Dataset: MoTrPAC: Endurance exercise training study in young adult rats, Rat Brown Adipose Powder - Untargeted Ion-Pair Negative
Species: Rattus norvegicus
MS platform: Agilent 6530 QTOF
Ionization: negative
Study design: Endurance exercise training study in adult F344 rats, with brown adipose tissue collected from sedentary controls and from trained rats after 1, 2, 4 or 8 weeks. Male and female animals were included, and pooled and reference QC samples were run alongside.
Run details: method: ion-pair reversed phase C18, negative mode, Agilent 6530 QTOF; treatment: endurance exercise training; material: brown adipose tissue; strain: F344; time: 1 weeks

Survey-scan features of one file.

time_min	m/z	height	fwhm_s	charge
13.62	846.059	1.9e3	19	-
13.64	695.033	5.9e3	52	1
13.64	445.199	4.0e3	4	-
13.64	724.042	3.3e3	18	-
13.64	704.049	3.0e3	34	-
13.64	774.050	2.8e3	32	-
13.64	157.124	2.4e3	4	-
13.64	474.999	2.2e3	15	-
13.64	568.008	2.1e3	6	-
13.66	551.009	3.5e3	22	-
13.66	473.267	3.4e3	5	-
13.66	692.045	3.4e3	36	-
13.66	616.031	3.3e3	54	-
13.66	758.045	3.2e3	36	-
13.66	557.012	3.2e3	13	1
13.66	754.048	2.9e3	47	-
13.66	640.043	2.9e3	5	-
13.66	776.049	2.9e3	43	-
13.66	830.062	2.4e3	33	-
13.66	814.053	2.2e3	32	-
13.66	840.058	2.0e3	22	-
13.66	866.063	2.0e3	13	-
13.67	589.017	3.7e3	10	-
13.67	611.020	3.6e3	17	-
13.67	545.005	3.3e3	15	-
13.67	782.056	2.6e3	16	-
13.67	668.028	2.3e3	21	-
13.67	620.024	2.2e3	9	-
13.67	862.068	2.0e3	31	-
13.69	362.158	7.5e3	5	-
13.69	359.185	4.6e3	4	-
13.69	728.040	3.7e3	42	-
13.69	744.045	3.0e3	27	-
13.69	764.045	3.0e3	44	-
13.69	726.040	2.9e3	19	-
13.69	788.053	2.9e3	36	-
13.69	780.053	2.9e3	22	-
13.69	430.291	2.8e3	7	-
13.69	802.059	2.2e3	14	-
13.69	871.056	2.0e3	20	-
13.71	645.023	4.3e3	21	-
13.71	641.018	3.9e3	12	-
13.71	553.010	2.8e3	9	-
13.71	826.047	2.6e3	12	-
13.71	802.053	2.6e3	43	-
13.72	1081.719	7.4e3	55	-
13.72	804.055	2.9e3	30	-
13.72	820.057	2.7e3	43	-
13.72	772.054	2.7e3	47	-
13.72	537.008	2.7e3	10	1
13.72	796.051	2.7e3	41	-
13.72	818.061	2.5e3	28	-
13.72	602.020	2.0e3	9	-
13.72	598.024	2.0e3	8	-
13.74	868.064	4.5e3	58	-
13.74	816.054	2.6e3	52	-
13.74	822.058	2.6e3	26	-
13.74	834.059	2.5e3	19	-
13.74	840.063	2.0e3	21	-
13.76	537.343	9.5e3	6	1
13.76	740.045	3.5e3	48	-
13.76	495.004	2.8e3	13	-
13.76	838.060	2.3e3	28	-
13.76	507.000	2.1e3	15	-
13.76	842.055	2.1e3	24	-
13.77	141.017	4.4e3	8	-
13.77	782.480	3.5e3	5	1
13.77	790.054	2.6e3	42	-
13.77	700.032	2.5e3	31	-
13.77	539.009	2.5e3	15	-
13.77	829.052	2.3e3	10	-
13.77	832.060	2.2e3	48	-
13.77	529.012	2.1e3	6	-
13.79	838.543	7.8e3	6	1
13.79	525.343	6.3e3	4	-
13.79	515.314	4.9e3	5	-
13.79	796.496	4.4e3	6	-
13.79	621.362	3.9e3	4	-
13.79	445.302	2.8e3	4	-
13.79	646.025	2.7e3	16	-
13.79	62.987	2.5e3	31	-
13.79	768.045	2.2e3	9	-
13.81	797.047	3.0e3	13	-
13.81	591.007	2.7e3	19	-
13.81	664.024	2.7e3	7	-
13.81	712.410	2.4e3	6	-
13.81	782.048	2.3e3	19	-
13.81	682.032	2.3e3	7	-
13.81	856.058	2.0e3	41	-
13.82	323.186	3.7e3	4	-
13.82	792.052	2.8e3	23	-
13.82	812.045	2.7e3	11	-
13.82	770.061	2.4e3	7	-
13.82	718.049	2.3e3	15	-
13.82	557.005	2.3e3	9	-
13.82	571.012	2.2e3	13	-
13.82	525.000	2.1e3	7	-
13.84	964.267	3.9e3	6	1
13.84	826.035	2.6e3	7	-
13.84	752.059	2.6e3	10	-
13.84	732.033	2.5e3	12	-
13.84	850.060	2.1e3	39	-
13.86	988.267	3.4e3	5	1
13.86	809.043	2.4e3	13	-
13.86	854.059	2.2e3	33	-
13.86	577.011	2.0e3	13	-
13.86	864.064	2.0e3	12	-
13.87	496.305	5.4e3	6	-
13.87	391.288	3.0e3	25	-
13.87	724.039	2.6e3	10	-
13.87	781.040	2.3e3	6	-
13.87	682.023	2.3e3	8	-
13.87	680.028	2.1e3	5	-
13.89	597.009	2.6e3	10	-
13.89	648.022	2.2e3	8	-
13.89	704.036	2.0e3	9	-
13.89	143.992	2.0e3	14	-
13.91	492.258	4.5e3	4	-
13.91	675.022	3.2e3	8	-
13.91	472.257	3.1e3	25	-
13.91	657.020	2.3e3	7	-
13.91	587.010	2.1e3	9	-
13.91	752.042	2.1e3	8	-
13.91	632.017	2.1e3	8	-
13.91	844.056	2.0e3	11	-
13.92	231.944	5.9e3	92	-
13.92	475.284	4.3e3	4	-
13.92	426.262	3.2e3	5	-
13.92	572.310	2.9e3	20	-
13.92	585.005	2.4e3	6	-
13.92	720.049	2.0e3	9	-
13.94	911.001	2.1e3	9	-
13.96	499.286	6.9e3	5	1
13.96	953.044	4.6e3	58	-
13.96	1038.021	4.1e3	51	-
13.96	280.159	3.7e3	44	-
13.96	667.012	2.6e3	6	-
13.96	1097.050	2.3e3	14	-
13.96	840.051	2.1e3	8	-
13.96	758.037	1.9e3	6	-
13.97	468.260	6.2e3	5	1
13.97	498.293	3.5e3	7	-
13.97	484.276	3.0e3	18	-
13.97	490.238	2.7e3	4	-
13.97	1195.066	2.4e3	6	-
13.97	745.170	2.3e3	4	-
13.97	1119.055	2.1e3	18	-
13.99	389.309	2.8e3	18	-
13.99	1085.066	2.6e3	4	-
13.99	1170.063	2.1e3	7	-
13.99	1073.048	2.0e3	12	-
14.01	920.241	3.6e3	5	-
14.01	1187.062	2.5e3	11	-
14.01	467.286	2.4e3	21	-
14.01	1057.044	2.3e3	12	-
14.01	1055.046	2.2e3	15	-
14.01	1003.044	2.2e3	8	-
14.01	1043.047	1.9e3	7	-
14.04	985.021	2.0e3	8	-
14.04	1035.049	1.9e3	13	-
14.06	1017.010	2.0e3	8	-
14.07	132.919	4.4e3	46	-
14.07	682.358	3.0e3	6	-
14.07	1099.014	2.9e3	8	-
14.07	100.931	2.6e3	60	-
14.07	689.079	2.3e3	6	-
14.07	727.003	2.1e3	6	-
14.07	1009.011	2.0e3	8	-
14.07	987.005	1.9e3	13	-
14.09	1122.980	4.4e3	4	-
14.09	519.132	3.3e3	6	-
14.09	498.153	3.1e3	6	-
14.09	1061.012	2.7e3	6	-
14.09	944.012	2.5e3	8	-
14.11	1166.656	8.0e3	6	-
14.11	1129.023	3.1e3	8	-
14.11	1113.014	2.8e3	6	1
14.11	1145.019	2.7e3	8	-
14.11	1103.014	2.7e3	6	-
14.11	1157.022	2.7e3	8	-
14.11	1057.011	2.6e3	6	1
14.11	1025.009	2.5e3	11	-
14.11	1085.014	2.5e3	8	-
14.11	225.917	2.2e3	16	-
14.12	1187.003	3.4e3	29	-
14.12	1137.006	3.2e3	14	-
14.12	1010.997	2.7e3	9	-
14.12	1053.004	2.6e3	5	-
14.12	783.045	2.1e3	20	-
14.14	471.241	6.7e3	16	1
14.14	1110.998	3.5e3	28	-
14.14	1060.992	3.3e3	27	-
14.14	1107.002	2.7e3	8	-
14.14	1006.994	2.5e3	33	-
14.14	978.990	2.3e3	5	-
14.14	910.973	2.2e3	8	-
14.15	1117.010	3.6e3	17	-
14.15	1119.010	3.2e3	9	-
14.15	1185.011	3.2e3	12	-
14.15	1133.009	3.1e3	11	-
